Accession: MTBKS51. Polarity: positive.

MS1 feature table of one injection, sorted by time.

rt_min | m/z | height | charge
13.92 | 427.388 | 4.4e1 | -
13.93 | 141.001 | 6.3e1 | -
13.93 | 498.409 | 5.5e1 | -
13.94 | 550.531 | 4.5e1 | -
13.94 | 552.543 | 4.1e1 | -
13.94 | 760.569 | 3.9e1 | -
13.94 | 580.574 | 3.9e1 | -
13.94 | 791.574 | 3.9e1 | -
13.95 | 394.357 | 5.1e1 | -
13.95 | 524.513 | 4.1e1 | 1
13.95 | 560.513 | 3.6e1 | -
13.96 | 396.345 | 5.4e1 | -
13.96 | 434.375 | 4.6e1 | -
13.96 | 490.437 | 4.4e1 | -
13.96 | 446.381 | 4.1e1 | -
13.97 | 572.449 | 5.6e1 | -
13.97 | 154.978 | 5.1e1 | -
13.98 | 448.392 | 6.3e1 | -
13.98 | 451.404 | 4.9e1 | -
13.98 | 421.354 | 4.6e1 | -
13.98 | 747.562 | 4.6e1 | -
13.98 | 480.448 | 4.4e1 | -
13.98 | 366.322 | 4.2e1 | -
13.99 | 703.541 | 6.4e1 | -
13.99 | 791.595 | 4.8e1 | -
13.99 | 427.399 | 4.3e1 | -
14.00 | 140.999 | 6.8e1 | -
14.00 | 659.506 | 5.9e1 | -
14.00 | 437.393 | 4.0e1 | -
14.00 | 466.439 | 6.4e1 | -
14.00 | 297.087 | 5.7e1 | -
14.00 | 463.137 | 5.3e1 | -
14.00 | 494.172 | 4.5e1 | -
14.01 | 371.105 | 6.9e1 | 1
14.01 | 463.130 | 5.3e1 | -
14.01 | 548.522 | 4.9e1 | -
14.01 | 485.392 | 4.1e1 | -
14.02 | 702.533 | 1.2e2 | -
14.02 | 746.560 | 1.0e2 | -
14.02 | 445.126 | 9.6e1 | -
14.02 | 408.365 | 7.1e1 | -
14.02 | 446.126 | 4.7e1 | -
14.03 | 566.562 | 4.6e1 | -
14.03 | 394.350 | 4.5e1 | -
14.04 | 482.406 | 1.0e2 | -
14.04 | 536.518 | 5.5e1 | -
14.04 | 562.526 | 5.0e1 | -
14.04 | 560.522 | 4.3e1 | -
14.04 | 574.532 | 3.6e1 | -
14.05 | 223.069 | 4.1e1 | -
14.05 | 570.460 | 1.4e2 | -
14.05 | 466.431 | 6.3e1 | -
14.05 | 422.372 | 5.6e1 | -
14.06 | 396.346 | 6.2e1 | -
14.06 | 534.501 | 5.5e1 | -
14.06 | 412.394 | 5.3e1 | -
14.06 | 443.340 | 3.9e1 | -
14.06 | 660.510 | 3.9e1 | -
14.07 | 614.488 | 1.5e2 | -
14.07 | 498.405 | 6.4e1 | -
14.07 | 540.440 | 4.9e1 | -
14.08 | 115.970 | 4.3e1 | -
14.08 | 460.395 | 4.2e1 | -
14.08 | 434.371 | 4.2e1 | -
14.08 | 604.570 | 3.7e1 | -
14.09 | 658.510 | 1.4e2 | -
14.09 | 474.407 | 5.1e1 | -
14.09 | 423.354 | 4.9e1 | -
14.09 | 366.322 | 4.1e1 | -
14.09 | 149.029 | 3.7e1 | -
14.10 | 424.383 | 9.9e1 | -
14.10 | 445.119 | 8.0e1 | -
14.10 | 508.488 | 5.4e1 | -
14.11 | 453.418 | 5.9e1 | -
14.11 | 662.228 | 4.2e1 | -
14.11 | 468.381 | 4.0e1 | -
14.11 | 486.395 | 3.8e1 | -
14.11 | 602.568 | 3.7e1 | -
14.11 | 527.437 | 6.6e1 | -
14.11 | 454.441 | 5.2e1 | -
14.11 | 576.546 | 4.7e1 | -
14.11 | 463.405 | 4.4e1 | -
14.12 | 451.408 | 5.6e1 | -
14.12 | 158.967 | 4.7e1 | -
14.12 | 494.173 | 3.7e1 | -
14.13 | 746.555 | 9.5e1 | -
14.13 | 448.395 | 7.0e1 | -
14.13 | 524.508 | 5.0e1 | 1
14.13 | 542.448 | 4.5e1 | -
14.14 | 534.496 | 5.8e1 | -
14.14 | 437.393 | 4.6e1 | -
14.14 | 618.594 | 4.3e1 | -
14.14 | 612.540 | 3.7e1 | -
14.15 | 440.391 | 1.2e2 | -
14.15 | 484.389 | 9.1e1 | -
14.15 | 439.402 | 6.6e1 | -
14.15 | 574.524 | 3.9e1 | -
14.15 | 672.520 | 3.8e1 | -
14.15 | 154.971 | 3.6e1 | -
14.16 | 186.978 | 8.2e1 | -
14.16 | 524.518 | 5.7e1 | 1
14.16 | 243.890 | 5.2e1 | -
14.16 | 460.394 | 4.5e1 | -
14.16 | 149.958 | 4.2e1 | -
14.16 | 532.479 | 4.8e1 | -
14.16 | 141.961 | 4.4e1 | -
14.16 | 551.524 | 3.9e1 | -
14.17 | 584.479 | 5.1e1 | -
14.17 | 606.589 | 4.2e1 | -
14.18 | 410.366 | 9.3e1 | 1
14.18 | 425.390 | 4.2e1 | -
14.19 | 482.414 | 1.2e2 | -
14.19 | 494.468 | 5.7e1 | -
14.19 | 662.227 | 5.0e1 | -
14.19 | 678.249 | 4.6e1 | -
14.20 | 526.433 | 1.5e2 | -
14.20 | 141.964 | 5.2e1 | -
14.20 | 520.486 | 5.0e1 | -
14.20 | 479.433 | 4.8e1 | -
14.20 | 483.404 | 3.9e1 | -
14.20 | 493.450 | 3.7e1 | -
14.21 | 453.420 | 7.1e1 | -
14.21 | 578.561 | 6.6e1 | -
14.21 | 377.335 | 3.7e1 | -
14.22 | 440.425 | 8.7e1 | 1
14.22 | 476.428 | 7.8e1 | -
14.22 | 550.525 | 6.9e1 | -
14.22 | 439.409 | 6.0e1 | -
14.22 | 538.539 | 5.6e1 | -
14.22 | 463.410 | 4.9e1 | -
14.22 | 475.402 | 4.1e1 | -
14.22 | 563.530 | 3.9e1 | -
14.22 | 544.479 | 3.8e1 | -
14.22 | 661.227 | 1.0e2 | -
14.22 | 356.393 | 6.2e1 | -
14.22 | 518.464 | 4.9e1 | -
14.22 | 409.358 | 4.3e1 | -
14.22 | 486.403 | 3.9e1 | -
14.22 | 443.341 | 3.8e1 | -
14.22 | 650.641 | 3.6e1 | -
14.23 | 490.445 | 6.5e1 | -
14.23 | 540.448 | 5.4e1 | -
14.24 | 410.368 | 8.1e1 | -
14.24 | 186.985 | 8.0e1 | -
14.24 | 474.413 | 5.4e1 | -
14.24 | 445.336 | 4.0e1 | -
14.24 | 485.385 | 4.0e1 | -
14.24 | 541.444 | 3.9e1 | -
14.25 | 450.411 | 1.1e2 | -
14.25 | 439.402 | 6.1e1 | -
14.26 | 223.993 | 1.1e2 | -
14.26 | 528.416 | 8.5e1 | -
14.27 | 702.533 | 8.7e1 | -
14.27 | 659.510 | 5.5e1 | -
14.27 | 487.387 | 4.9e1 | -
14.27 | 518.473 | 4.8e1 | -
14.27 | 394.348 | 4.7e1 | -
14.27 | 443.333 | 4.5e1 | -
14.27 | 519.475 | 3.7e1 | -
14.27 | 408.370 | 6.9e1 | -
14.28 | 424.390 | 9.6e1 | -
14.28 | 436.393 | 8.2e1 | -
14.28 | 562.535 | 6.4e1 | -
14.28 | 566.564 | 5.5e1 | -
14.28 | 546.503 | 4.7e1 | -
14.28 | 158.969 | 4.4e1 | -
14.29 | 571.463 | 6.5e1 | -
14.29 | 366.324 | 4.8e1 | -
14.29 | 165.991 | 3.8e1 | -
14.30 | 488.423 | 6.1e1 | -
14.30 | 615.486 | 6.0e1 | -
14.30 | 568.574 | 3.9e1 | -
14.31 | 412.393 | 5.9e1 | -
14.31 | 542.449 | 5.1e1 | -
14.32 | 535.496 | 4.1e1 | -
14.32 | 630.591 | 3.7e1 | -
14.33 | 436.398 | 8.1e1 | -
14.33 | 592.579 | 5.9e1 | -
14.33 | 474.405 | 5.7e1 | -
14.33 | 620.618 | 4.8e1 | -
14.33 | 526.431 | 1.4e2 | -
14.33 | 428.416 | 4.4e1 | -
14.33 | 530.468 | 4.4e1 | -
14.34 | 454.378 | 7.2e1 | -
14.34 | 576.546 | 6.9e1 | -
14.34 | 562.528 | 6.8e1 | -
14.34 | 455.439 | 4.9e1 | -
14.34 | 483.423 | 4.8e1 | -
14.34 | 486.404 | 4.1e1 | -
14.34 | 598.495 | 3.8e1 | -
14.35 | 510.500 | 6.3e1 | 1
14.35 | 594.586 | 5.1e1 | -
14.35 | 243.891 | 4.9e1 | -
14.35 | 380.331 | 4.1e1 | -
14.36 | 451.405 | 6.3e1 | -
14.36 | 467.434 | 5.3e1 | -
14.36 | 608.600 | 5.2e1 | 1
14.36 | 549.514 | 4.0e1 | -
14.36 | 481.462 | 3.7e1 | -
14.37 | 442.435 | 5.4e1 | -
